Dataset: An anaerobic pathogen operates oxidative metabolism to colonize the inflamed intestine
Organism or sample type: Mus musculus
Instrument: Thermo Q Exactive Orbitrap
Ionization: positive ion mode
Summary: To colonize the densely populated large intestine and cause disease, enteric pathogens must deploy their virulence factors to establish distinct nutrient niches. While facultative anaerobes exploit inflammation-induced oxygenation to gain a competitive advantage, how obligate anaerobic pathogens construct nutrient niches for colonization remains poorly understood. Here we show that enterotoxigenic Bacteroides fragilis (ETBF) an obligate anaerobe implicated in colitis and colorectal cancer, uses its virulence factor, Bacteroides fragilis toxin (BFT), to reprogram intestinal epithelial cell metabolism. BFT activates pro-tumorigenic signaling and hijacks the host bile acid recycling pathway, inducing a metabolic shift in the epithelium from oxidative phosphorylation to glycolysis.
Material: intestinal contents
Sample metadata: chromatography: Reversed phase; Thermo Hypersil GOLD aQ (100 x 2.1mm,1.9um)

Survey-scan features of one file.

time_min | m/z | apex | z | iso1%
29.71 | 182.985 | 1.1e6 | - | -
29.71 | 98.512 | 1.7e6 | - | -
29.73 | 134.081 | 7.9e5 | - | -
29.74 | 113.964 | 1.3e6 | - | -
29.75 | 134.081 | 7.7e5 | - | -
29.76 | 98.512 | 1.7e6 | - | -
29.76 | 141.959 | 1.5e6 | - | -
29.77 | 118.086 | 2.9e6 | - | -
29.77 | 113.964 | 1.3e6 | - | -
29.77 | 182.985 | 1.0e6 | - | -
29.80 | 85.085 | 1.3e6 | - | -
29.82 | 118.086 | 3.1e6 | - | -
29.82 | 106.086 | 9.3e5 | - | -
29.83 | 134.081 | 8.1e5 | - | -
29.83 | 113.964 | 1.4e6 | - | -
29.86 | 141.959 | 1.4e6 | - | -
29.86 | 113.964 | 1.3e6 | - | -
29.89 | 141.959 | 1.4e6 | - | -
29.91 | 182.985 | 1.1e6 | - | -
29.92 | 141.959 | 1.4e6 | - | -
29.93 | 118.086 | 3.0e6 | - | -
29.93 | 113.964 | 1.3e6 | - | -
29.94 | 98.512 | 1.7e6 | - | -
29.99 | 118.086 | 2.7e6 | - | -
